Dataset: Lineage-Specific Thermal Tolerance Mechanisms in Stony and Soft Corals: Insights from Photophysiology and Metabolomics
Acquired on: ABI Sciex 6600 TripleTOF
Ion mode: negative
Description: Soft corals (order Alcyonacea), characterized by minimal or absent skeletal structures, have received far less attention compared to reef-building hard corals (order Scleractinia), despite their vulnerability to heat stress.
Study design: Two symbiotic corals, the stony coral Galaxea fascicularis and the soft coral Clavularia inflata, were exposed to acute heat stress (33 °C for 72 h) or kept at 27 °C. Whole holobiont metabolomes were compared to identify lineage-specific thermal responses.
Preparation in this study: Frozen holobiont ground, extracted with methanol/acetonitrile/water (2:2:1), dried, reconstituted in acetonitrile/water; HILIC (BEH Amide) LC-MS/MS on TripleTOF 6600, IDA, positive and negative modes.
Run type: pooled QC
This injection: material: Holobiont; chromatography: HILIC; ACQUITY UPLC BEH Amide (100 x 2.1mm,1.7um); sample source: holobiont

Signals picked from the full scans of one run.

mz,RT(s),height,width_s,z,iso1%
984.517,164,6.9e5,5,-,-
144.870,164,1.3e7,21,-,-
923.549,164,3.2e6,5,1,54
1025.522,164,2.3e6,7,-,-
170.024,164,2.0e6,5,-,-
110.899,164,1.6e6,12,-,-
329.234,164,1.2e6,11,-,-
1008.518,164,1.0e6,11,-,-
1027.526,164,1.0e6,6,-,-
311.296,164,7.7e5,6,-,-
425.933,164,7.7e5,3,-,-
124.991,165,1.6e7,7,-,-
246.021,165,8.6e6,9,-,-
248.018,165,3.4e6,9,-,-
921.535,165,3.2e6,6,1,54
483.310,165,1.1e6,9,-,-
184.935,165,9.5e5,15,-,-
135.044,165,8.1e5,4,-,-
172.021,165,7.5e5,3,-,-
323.089,165,6.9e5,5,-,-
146.867,166,1.3e7,21,-,-
401.157,166,2.7e6,3,-,-
469.294,166,2.3e6,3,-,-
1023.510,166,2.0e6,8,-,-
583.316,166,1.6e6,3,-,-
495.080,166,1.4e6,3,-,-
497.077,166,1.3e6,3,-,-
983.511,166,9.3e5,10,-,-
899.549,166,9.0e5,5,-,-
505.300,166,3.2e6,3,1,36
1026.527,166,1.4e6,7,-,-
340.115,166,1.2e6,9,-,-
335.223,166,1.1e6,10,-,-
493.273,166,8.6e5,3,-,-
471.921,166,7.8e5,3,-,-
581.301,167,8.4e6,3,1,29
363.983,167,3.6e6,3,-,-
191.046,167,1.8e6,5,-,-
365.980,167,1.6e6,3,-,-
306.037,167,1.4e6,3,-,-
